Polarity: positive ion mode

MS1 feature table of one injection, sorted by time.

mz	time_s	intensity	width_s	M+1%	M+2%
617.555	1066	9.6e1	7	-	-
659.506	1066	9.0e1	4	-	-
569.461	1066	7.5e1	5	-	-
715.559	1066	7.0e1	4	-	-
597.600	1066	6.7e1	2	-	-
691.664	1066	6.4e1	4	-	-
412.372	1066	5.3e1	6	-	-
870.692	1066	5.2e1	4	-	-
523.842	1066	5.1e1	5	-	-
507.444	1067	1.6e2	7	-	-
526.414	1067	1.5e2	10	-	-
628.547	1067	1.5e2	7	-	-
505.430	1067	1.5e2	16	-	-
584.484	1067	1.4e2	17	-	-
672.608	1067	1.4e2	4	-	-
599.493	1067	1.3e2	3	-	-
678.651	1067	1.2e2	10	-	-
583.481	1067	1.1e2	4	-	-
703.530	1067	9.8e1	11	-	-
436.373	1067	9.1e1	3	-	-
711.593	1067	8.5e1	3	-	-
611.492	1067	8.4e1	5	-	-
661.484	1067	8.2e1	5	-	-
814.649	1067	5.1e1	5	-	-
463.384	1067	1.3e2	28	-	-
461.369	1067	1.1e2	8	-	-
421.341	1067	1.0e2	27	-	-
407.326	1067	1.0e2	5	-	-
434.358	1067	7.5e1	11	-	-
486.381	1067	7.3e1	3	-	-
420.341	1068	7.6e1	4	-	-
709.566	1068	6.6e1	5	-	-
658.604	1068	1.2e2	10	-	-
647.600	1068	1.2e2	9	-	-
508.815	1069	1.0e2	2	-	-
454.784	1069	1.0e2	3	-	-
445.784	1069	9.4e1	2	-	-
420.786	1069	1.2e2	3	-	-
421.783	1069	1.1e2	3	-	-
275.884	1070	1.1e2	3	-	-
410.768	1070	8.4e1	3	-	-
158.004	1070	1.6e2	13	-	-
169.979	1070	1.1e2	15	-	-
173.962	1071	1.2e2	3	-	-
300.891	1071	1.5e2	6	-	-
271.886	1071	7.2e1	11	-	-
130.009	1072	1.1e2	10	-	-
199.983	1072	1.0e2	7	-	-
282.908	1072	6.0e1	3	-	-
253.836	1072	4.7e1	7	-	-
277.858	1072	1.0e2	8	-	-
326.877	1072	7.2e1	4	-	-
105.962	1072	5.0e1	8	-	-
130.011	1073	9.9e1	7	-	-
110.520	1073	9.1e1	13	-	-
163.994	1073	6.2e1	7	-	-
275.888	1073	8.2e1	4	-	-
176.968	1073	4.7e1	3	-	-
303.879	1074	1.4e2	11	-	-
138.998	1074	5.8e1	10	-	-
112.961	1074	5.5e1	3	-	-
307.871	1074	4.7e1	8	-	-
301.884	1074	4.6e1	4	-	-
494.793	1074	6.3e1	8	-	-
109.021	1074	4.7e1	11	-	-
263.861	1075	6.3e1	6	-	-
408.776	1075	1.3e2	12	-	-
147.970	1075	1.3e2	14	-	-
453.763	1075	7.3e1	12	-	-
180.988	1075	5.2e1	6	-	-
304.885	1076	1.2e2	10	-	-
171.993	1076	1.1e2	6	-	-
142.963	1076	1.5e2	19	-	-
156.969	1076	8.7e1	8	-	-
152.997	1076	5.8e1	7	-	-
297.877	1077	1.3e2	10	-	-
254.857	1077	7.8e1	8	-	-
453.771	1077	7.5e1	8	-	-
138.994	1077	6.2e1	7	-	-
263.866	1077	6.3e1	9	-	-
509.696	1077	4.7e1	11	-	-
114.968	1078	1.2e2	8	-	-
480.704	1078	6.9e1	13	-	-
126.965	1078	5.4e1	13	-	-
247.941	1079	6.7e1	11	-	-
155.989	1079	5.9e1	4	-	-
200.999	1079	5.4e1	4	-	-
114.967	1079	1.2e2	15	-	-
171.995	1079	1.1e2	5	-	-
259.888	1080	1.1e2	13	-	-
276.894	1080	7.0e1	11	-	-
260.878	1080	5.1e1	4	-	-
285.889	1080	8.0e1	9	-	-
200.994	1080	4.7e1	6	-	-
363.783	1081	1.6e2	12	-	-
139.966	1081	1.5e2	20	-	-
318.787	1081	6.4e1	16	-	-
143.961	1082	8.2e1	25	-	-
143.964	1082	8.0e1	5	-	-
263.860	1083	5.2e1	8	-	-
